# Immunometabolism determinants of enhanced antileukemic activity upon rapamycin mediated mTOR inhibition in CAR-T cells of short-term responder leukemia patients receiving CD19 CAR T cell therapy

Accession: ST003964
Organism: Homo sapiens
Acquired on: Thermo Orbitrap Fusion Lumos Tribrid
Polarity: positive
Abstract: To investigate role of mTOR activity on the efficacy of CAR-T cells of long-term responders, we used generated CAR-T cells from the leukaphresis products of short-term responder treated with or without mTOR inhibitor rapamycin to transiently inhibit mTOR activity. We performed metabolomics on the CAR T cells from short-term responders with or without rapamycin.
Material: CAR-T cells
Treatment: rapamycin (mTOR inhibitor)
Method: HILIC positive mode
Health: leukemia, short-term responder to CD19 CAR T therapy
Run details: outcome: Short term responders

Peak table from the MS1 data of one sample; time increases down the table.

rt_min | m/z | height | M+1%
11.54 | 104.0706 | 3.9e5 | -
11.54 | 129.0659 | 2.7e5 | -
11.55 | 125.1073 | 6.2e5 | -
11.55 | 106.0862 | 6.0e5 | -
11.55 | 120.0655 | 2.3e5 | -
11.55 | 164.0294 | 2.2e5 | -
11.55 | 365.1053 | 1.3e5 | -
11.56 | 160.1332 | 5.8e5 | 11
11.56 | 87.0441 | 1.3e5 | -
11.57 | 86.0601 | 1.4e5 | -
11.57 | 158.1540 | 1.3e5 | -
11.58 | 134.0189 | 5.0e5 | -
11.58 | 216.0220 | 1.3e5 | -
11.59 | 117.0659 | 1.6e5 | -
11.59 | 72.0444 | 1.5e5 | -
11.60 | 98.9842 | 1.7e5 | -
11.61 | 247.0579 | 1.0e6 | 9
11.61 | 291.0220 | 7.7e5 | 7
11.61 | 269.0398 | 7.4e5 | 7
11.61 | 391.0581 | 5.9e5 | 9
11.61 | 413.0401 | 1.4e5 | -
11.62 | 369.0760 | 8.3e5 | 16
11.62 | 118.0863 | 7.8e5 | 7
11.62 | 120.0031 | 5.5e5 | -
11.62 | 148.0427 | 5.1e5 | -
11.62 | 95.0604 | 2.3e5 | -
11.62 | 101.0597 | 1.7e5 | -
11.65 | 122.0812 | 2.7e5 | -
11.65 | 241.0234 | 1.8e5 | -
11.65 | 416.2128 | 1.5e5 | -
11.66 | 120.0032 | 9.2e5 | -
11.66 | 191.9802 | 2.0e5 | -
11.66 | 284.0095 | 1.3e5 | -
11.67 | 125.1073 | 6.7e5 | -
11.67 | 102.1277 | 6.2e5 | -
11.67 | 124.0869 | 5.8e5 | -
11.68 | 130.1590 | 3.8e5 | -
11.68 | 202.0063 | 1.8e5 | -
11.70 | 255.1011 | 8.0e5 | 9
11.70 | 190.9928 | 1.9e5 | -
11.70 | 213.9621 | 1.6e5 | -
11.71 | 277.0830 | 4.7e5 | 8
11.71 | 372.1864 | 2.0e5 | 20
11.71 | 236.9984 | 2.0e5 | -
11.71 | 92.0369 | 1.7e5 | -
11.71 | 299.0649 | 1.6e5 | -
11.71 | 314.0849 | 1.5e5 | -
11.72 | 81.0447 | 5.0e5 | -
11.72 | 303.0681 | 3.3e5 | -
11.72 | 325.0500 | 2.1e5 | -
11.76 | 142.9481 | 3.9e5 | -
11.77 | 124.0869 | 4.9e5 | -
11.77 | 164.9300 | 2.7e5 | -
11.78 | 74.0964 | 1.5e6 | -
11.78 | 83.0604 | 1.3e6 | -
11.78 | 102.1277 | 6.9e5 | -
11.80 | 84.0442 | 5.4e5 | -
11.81 | 104.9923 | 1.4e6 | -
11.81 | 338.0508 | 2.2e5 | -
11.81 | 365.0694 | 1.4e5 | -
11.82 | 362.0953 | 4.0e5 | -
11.82 | 380.0173 | 1.8e5 | -
11.83 | 221.5668 | 2.8e5 | -
11.83 | 264.1182 | 1.5e5 | -
11.83 | 316.1637 | 1.4e5 | -
11.83 | 409.1454 | 1.4e5 | -
11.84 | 118.1226 | 1.6e6 | -
11.84 | 226.0841 | 8.6e5 | 9
11.84 | 184.0734 | 8.2e5 | -
11.84 | 277.0837 | 7.0e5 | -
11.84 | 408.6435 | 6.5e5 | -
11.84 | 356.0782 | 6.2e5 | -
11.84 | 537.6964 | 4.5e5 | -
11.84 | 259.1072 | 3.1e5 | -
11.84 | 248.0660 | 2.5e5 | -
11.84 | 336.0875 | 2.1e5 | -
11.84 | 705.2457 | 1.9e5 | -
11.84 | 553.1686 | 1.8e5 | -
11.84 | 534.1863 | 1.8e5 | -
11.84 | 70.0224 | 1.6e5 | -
11.84 | 595.1537 | 1.6e5 | -
11.84 | 621.2206 | 1.5e5 | -
11.85 | 405.6351 | 6.2e5 | 30
11.85 | 492.6687 | 5.2e5 | 36
11.85 | 361.1091 | 4.0e5 | -
11.85 | 489.6604 | 3.8e5 | -
11.85 | 460.0988 | 3.4e5 | -
11.85 | 124.9997 | 3.2e5 | -
11.85 | 374.0507 | 2.6e5 | -
11.85 | 426.1616 | 2.5e5 | -
11.85 | 102.0550 | 2.4e5 | -
11.85 | 468.6225 | 2.3e5 | -
11.85 | 98.9842 | 1.8e5 | -
11.85 | 454.1214 | 1.6e5 | -
11.86 | 442.1261 | 5.0e5 | 16
11.86 | 81.0447 | 4.9e5 | -
11.86 | 86.0964 | 3.8e5 | -
11.86 | 445.1346 | 2.9e5 | -
11.86 | 148.0734 | 2.2e5 | -
11.86 | 80.0495 | 1.9e5 | -
11.86 | 610.1790 | 1.4e5 | -
11.86 | 576.6943 | 1.3e5 | -
11.87 | 101.0709 | 3.8e5 | -
11.87 | 400.0508 | 2.9e5 | -
11.87 | 462.0945 | 1.4e5 | -
11.87 | 616.1935 | 1.2e5 | -
11.88 | 315.1277 | 1.6e5 | -
11.89 | 83.0604 | 1.2e6 | -
11.89 | 131.0532 | 8.4e5 | -
11.89 | 331.0925 | 5.5e5 | 14
11.89 | 337.1094 | 3.8e5 | -
11.89 | 151.0478 | 2.9e5 | -
11.89 | 349.0651 | 2.8e5 | -
11.89 | 263.0173 | 2.5e5 | -
11.89 | 152.0318 | 2.3e5 | -
11.89 | 527.1419 | 1.5e5 | -
11.90 | 359.0912 | 6.6e5 | 13
11.90 | 371.0470 | 3.8e5 | -
11.90 | 353.0743 | 3.3e5 | -
11.90 | 226.0500 | 3.2e5 | -
11.90 | 351.0606 | 1.2e5 | -
11.91 | 245.0446 | 2.8e5 | -
11.92 | 106.0863 | 6.6e5 | -
11.92 | 267.0264 | 1.9e5 | -
11.92 | 373.0424 | 1.4e5 | -
11.92 | 310.9993 | 1.4e5 | -
11.94 | 106.0499 | 8.4e5 | -
11.94 | 141.9834 | 2.5e5 | -
11.94 | 166.0532 | 1.6e5 | -
11.94 | 221.9908 | 1.6e5 | -
11.94 | 388.0703 | 1.3e5 | -
11.95 | 220.0194 | 5.2e5 | -
11.95 | 383.1159 | 3.2e5 | -
11.95 | 279.0388 | 2.3e5 | -
11.95 | 81.0447 | 4.9e5 | -
11.95 | 255.1010 | 3.0e5 | -
11.95 | 263.0613 | 1.2e5 | -
11.97 | 106.0863 | 7.0e5 | -
11.97 | 102.1277 | 6.4e5 | -
11.97 | 150.0138 | 2.6e5 | -
11.98 | 83.0604 | 1.3e6 | -
11.98 | 84.0444 | 9.6e5 | -
11.98 | 87.0552 | 3.8e5 | -
11.98 | 345.0757 | 1.2e5 | -
12.00 | 74.0964 | 1.4e6 | -
12.00 | 104.9923 | 1.0e6 | -
12.00 | 116.0342 | 2.1e5 | -
12.00 | 80.1310 | 1.9e5 | -
12.00 | 296.9838 | 1.4e5 | -
12.01 | 231.0290 | 3.1e5 | -
12.01 | 331.0602 | 2.6e5 | -
12.01 | 249.0017 | 2.4e5 | -
12.01 | 86.0964 | 2.3e5 | -
12.01 | 303.0614 | 2.2e5 | -
12.01 | 212.0343 | 1.7e5 | -
12.01 | 343.0160 | 1.7e5 | -
12.01 | 325.0432 | 1.6e5 | -
12.01 | 321.0341 | 1.6e5 | -
12.02 | 102.1277 | 6.4e5 | -
12.02 | 87.0553 | 5.3e5 | -
12.03 | 155.0428 | 3.1e5 | -
12.03 | 116.0343 | 2.4e5 | -
12.04 | 198.0527 | 1.0e6 | 8
12.04 | 453.1009 | 7.4e5 | -
12.04 | 431.1190 | 5.1e5 | 10
12.04 | 386.0635 | 3.0e5 | 13
12.04 | 426.0186 | 2.0e5 | -
12.04 | 404.0364 | 1.9e5 | -
12.04 | 408.0457 | 1.6e5 | -
12.04 | 392.0806 | 1.5e5 | -
12.04 | 271.9829 | 1.4e5 | -
12.04 | 98.9842 | 1.3e5 | -
12.04 | 469.0656 | 1.2e5 | -
12.05 | 195.0030 | 7.5e5 | -
12.05 | 475.0828 | 4.3e5 | 11
12.05 | 314.0314 | 2.8e5 | -
12.05 | 414.0626 | 2.7e5 | 13
12.05 | 497.0647 | 2.5e5 | -
12.05 | 254.0190 | 1.5e5 | -
12.05 | 365.1052 | 1.3e5 | -
12.05 | 184.0371 | 1.3e5 | -
12.07 | 102.1278 | 6.5e5 | -
12.07 | 130.1591 | 3.6e5 | -
12.08 | 176.1031 | 3.1e5 | -
12.08 | 198.0850 | 2.7e5 | -
12.08 | 95.0604 | 2.1e5 | -
12.08 | 159.0765 | 2.1e5 | -
12.09 | 270.9836 | 1.2e5 | -
12.10 | 81.0447 | 4.5e5 | -
12.12 | 122.0812 | 3.6e5 | -
12.12 | 253.0109 | 2.2e5 | -
12.12 | 486.1683 | 2.0e5 | 18
12.14 | 139.9880 | 8.3e5 | -
12.14 | 241.0234 | 1.8e5 | -
12.14 | 164.9301 | 1.6e5 | -
12.16 | 157.9746 | 8.2e5 | -
12.16 | 141.9834 | 3.8e5 | -
12.16 | 159.9700 | 3.4e5 | -
12.16 | 142.9481 | 3.4e5 | -
12.16 | 236.9983 | 2.2e5 | -
12.17 | 104.9923 | 9.9e5 | -
12.17 | 180.9785 | 6.1e5 | -
12.17 | 202.0001 | 2.4e5 | -
12.17 | 198.9898 | 1.2e5 | -
12.18 | 102.1277 | 6.1e5 | -
12.18 | 280.9543 | 2.7e5 | -
12.20 | 202.9942 | 3.4e5 | -
12.21 | 200.0046 | 3.7e5 | -
12.21 | 130.1591 | 3.6e5 | -
12.21 | 86.0964 | 2.3e5 | -
12.21 | 414.0162 | 1.7e5 | -
12.22 | 386.0263 | 1.3e5 | -
12.23 | 125.1074 | 6.8e5 | -
12.23 | 445.0165 | 1.4e5 | -
12.24 | 102.1277 | 6.3e5 | -
12.24 | 175.0013 | 3.1e5 | 9
12.24 | 446.0383 | 2.4e5 | 13
12.25 | 695.1327 | 4.4e5 | 27
12.25 | 485.9929 | 1.4e5 | -
12.26 | 427.0438 | 4.4e5 | -
12.26 | 403.9901 | 2.9e5 | 18
12.26 | 717.1141 | 2.8e5 | 33
12.26 | 468.0200 | 2.2e5 | 17
12.26 | 542.0656 | 1.7e5 | -
12.27 | 81.0447 | 4.0e5 | -
12.27 | 173.0210 | 3.0e5 | -
12.27 | 216.9850 | 2.7e5 | -
12.27 | 98.9842 | 2.3e5 | -
12.27 | 355.0691 | 1.3e5 | -
12.27 | 333.0864 | 3.1e5 | -
12.30 | 106.0863 | 8.0e5 | -
12.30 | 97.0284 | 2.6e5 | -
12.30 | 176.9968 | 1.2e5 | -
12.31 | 122.0812 | 4.3e5 | -
12.31 | 81.0447 | 4.4e5 | -
12.31 | 694.0871 | 1.6e5 | -
12.32 | 124.0869 | 4.7e5 | -
12.32 | 97.0284 | 3.4e5 | -
12.32 | 175.9853 | 2.7e5 | -
12.32 | 289.9808 | 2.4e5 | -
12.32 | 137.0651 | 2.1e5 | -
12.33 | 347.0251 | 1.1e6 | 12
12.33 | 294.0059 | 2.3e5 | -
12.33 | 198.9512 | 1.9e5 | -
12.34 | 104.9923 | 8.7e5 | -
12.34 | 369.0069 | 6.7e5 | 10
12.34 | 125.1073 | 6.2e5 | -
12.34 | 364.0653 | 6.1e5 | -
12.34 | 255.0646 | 1.7e5 | -
12.37 | 247.0939 | 3.1e5 | -
12.37 | 533.0704 | 2.2e5 | -
12.37 | 246.0287 | 1.6e5 | -
12.37 | 268.0104 | 1.5e5 | -
12.37 | 265.9968 | 1.4e5 | -
12.38 | 472.0961 | 6.3e5 | 16
12.38 | 131.0338 | 4.1e5 | -
12.38 | 264.0014 | 3.6e5 | -
12.38 | 539.0872 | 2.0e5 | -
12.38 | 290.1350 | 1.7e5 | -
12.38 | 214.0063 | 1.7e5 | -
12.39 | 351.0333 | 1.5e6 | 11
12.39 | 373.0151 | 7.6e5 | 12
12.39 | 355.0425 | 6.3e5 | 14
12.39 | 361.0596 | 6.0e5 | -
12.39 | 480.1135 | 5.6e5 | 16
12.39 | 149.0574 | 5.1e5 | -
12.39 | 317.0832 | 4.6e5 | 23
12.39 | 339.0776 | 4.0e5 | -
12.39 | 152.0317 | 3.5e5 | -
12.39 | 85.0284 | 3.2e5 | -
12.39 | 317.0956 | 2.1e5 | -
12.39 | 502.0956 | 1.9e5 | -
12.39 | 394.9972 | 1.9e5 | -
12.39 | 383.0415 | 1.8e5 | -
12.39 | 339.0649 | 1.7e5 | -
12.39 | 377.0246 | 1.7e5 | -
12.41 | 74.0964 | 1.1e6 | -
12.41 | 83.0604 | 1.1e6 | -
12.41 | 371.0361 | 8.9e5 | -
12.41 | 227.0341 | 6.3e5 | -
12.41 | 496.1075 | 3.2e5 | 30
12.41 | 295.1140 | 2.4e5 | -
12.41 | 79.0416 | 2.0e5 | -
12.41 | 393.0182 | 1.9e5 | -
12.41 | 330.0732 | 1.4e6 | 15
12.41 | 137.0458 | 7.2e5 | -
12.41 | 124.0869 | 5.0e5 | -
12.41 | 129.1023 | 3.1e5 | -
12.41 | 352.0550 | 2.3e5 | -
12.42 | 349.0543 | 1.3e6 | 13
12.42 | 148.0540 | 6.8e5 | -
12.42 | 431.0374 | 6.6e5 | 10
12.42 | 80.0495 | 4.4e5 | -
12.42 | 311.9834 | 2.4e5 | -
12.42 | 453.0193 | 2.2e5 | -
12.42 | 203.1503 | 1.9e5 | -
12.42 | 242.0774 | 1.5e5 | -
12.42 | 396.0070 | 1.2e5 | -
12.43 | 290.0014 | 4.7e5 | -
12.43 | 162.0761 | 1.6e5 | -
12.44 | 283.9844 | 3.8e5 | -
12.44 | 305.9665 | 2.2e5 | -
12.44 | 403.9430 | 1.9e5 | -
12.44 | 253.0085 | 1.8e5 | -
12.44 | 278.9099 | 1.5e5 | -
12.44 | 387.9781 | 1.3e5 | -
12.45 | 118.1227 | 1.2e6 | -
12.45 | 381.9610 | 5.8e5 | 8
12.45 | 479.9377 | 3.1e5 | -
12.45 | 301.9573 | 1.9e5 | -
12.46 | 399.9340 | 1.3e5 | -
12.48 | 428.0173 | 1.9e5 | -
12.49 | 102.1277 | 6.0e5 | -
12.50 | 430.8617 | 9.1e5 | -
12.50 | 448.8345 | 2.0e5 | -
12.50 | 522.8454 | 1.4e5 | -
12.50 | 647.4583 | 1.3e5 | 45
12.51 | 83.0604 | 1.2e6 | -
12.51 | 416.8606 | 6.2e5 | 7
12.51 | 240.9251 | 2.7e5 | -
12.51 | 460.8242 | 2.1e5 | -
12.51 | 364.9672 | 1.8e5 | -
12.51 | 528.8384 | 1.8e5 | -
12.51 | 238.9526 | 1.4e5 | -
12.52 | 146.9804 | 1.2e6 | -
12.52 | 98.9842 | 6.4e5 | -
12.52 | 336.8943 | 3.7e5 | -
12.52 | 120.9662 | 3.0e5 | -
12.52 | 196.9611 | 2.0e5 | -
12.52 | 350.8576 | 1.9e5 | -
12.52 | 391.8843 | 1.6e5 | -
12.53 | 438.8424 | 6.2e5 | -
12.53 | 358.8760 | 4.0e5 | -
12.53 | 386.9492 | 2.2e5 | -
12.54 | 355.0115 | 1.7e5 | -
12.55 | 293.0982 | 5.3e5 | 10
12.55 | 81.0447 | 3.8e5 | -
12.55 | 414.8842 | 2.2e5 | 18
12.55 | 276.1191 | 2.2e5 | -
12.55 | 219.0976 | 1.6e5 | -
12.56 | 324.9282 | 5.7e5 | -
12.56 | 332.8850 | 5.5e5 | -
12.56 | 124.0870 | 4.1e5 | -
12.56 | 236.9571 | 3.5e5 | -
12.56 | 414.0018 | 2.0e5 | -
12.57 | 452.8436 | 3.0e5 | -
12.57 | 88.0393 | 2.6e5 | -
12.57 | 380.8579 | 2.1e5 | -
12.57 | 116.0342 | 1.7e5 | -
12.58 | 306.0756 | 5.4e5 | 10
12.58 | 293.9076 | 2.9e5 | -
12.59 | 142.9481 | 9.2e5 | -
12.59 | 422.9051 | 1.9e5 | -
12.59 | 465.9221 | 1.4e5 | -
12.60 | 74.0964 | 1.3e6 | -
12.60 | 83.0604 | 1.2e6 | -
12.60 | 102.1277 | 6.0e5 | -
12.60 | 124.0869 | 4.0e5 | -
12.60 | 156.0268 | 2.9e5 | -
12.60 | 367.9454 | 1.7e5 | -
12.61 | 373.9114 | 2.0e5 | -
12.61 | 350.8955 | 1.7e5 | -
12.61 | 346.9100 | 1.3e5 | -
12.62 | 346.0410 | 6.9e5 | 10
12.62 | 227.1141 | 1.8e5 | -
12.63 | 112.0505 | 5.7e5 | -
12.63 | 322.0705 | 2.4e5 | -
12.63 | 287.9416 | 1.4e5 | -
12.64 | 355.0917 | 1.7e5 | -
12.66 | 386.0472 | 1.1e6 | 11
12.66 | 152.0567 | 5.5e5 | -
12.66 | 205.0819 | 1.3e5 | -
12.67 | 118.1226 | 1.0e6 | -
12.67 | 124.0869 | 4.3e5 | -
12.67 | 336.1402 | 1.4e5 | -
12.68 | 243.0266 | 1.3e5 | -
12.69 | 582.0606 | 4.9e5 | 22
12.69 | 664.1160 | 4.8e5 | 28
12.69 | 274.1035 | 4.6e5 | 8
12.70 | 276.1191 | 1.5e6 | 11
12.70 | 104.9923 | 4.9e5 | -
12.71 | 298.1012 | 2.6e5 | -
12.72 | 81.0447 | 3.9e5 | -
12.72 | 354.8668 | 3.1e5 | -
12.73 | 124.0869 | 4.4e5 | -
12.73 | 262.9070 | 4.0e5 | -
12.74 | 118.1226 | 1.0e6 | -
12.75 | 138.0549 | 3.6e5 | -
12.75 | 357.0557 | 3.4e5 | -
12.75 | 292.1143 | 2.2e5 | -
12.76 | 335.0740 | 1.2e6 | 10
12.76 | 608.0890 | 1.2e6 | 23
12.76 | 630.0707 | 5.2e5 | 24
12.76 | 204.0867 | 4.2e5 | -
12.76 | 130.0974 | 3.9e5 | -
12.76 | 186.0762 | 2.9e5 | -
12.76 | 426.9914 | 2.6e5 | -
12.76 | 489.1144 | 2.4e5 | -
12.76 | 652.0528 | 1.4e5 | -
12.77 | 96.0444 | 1.7e5 | -
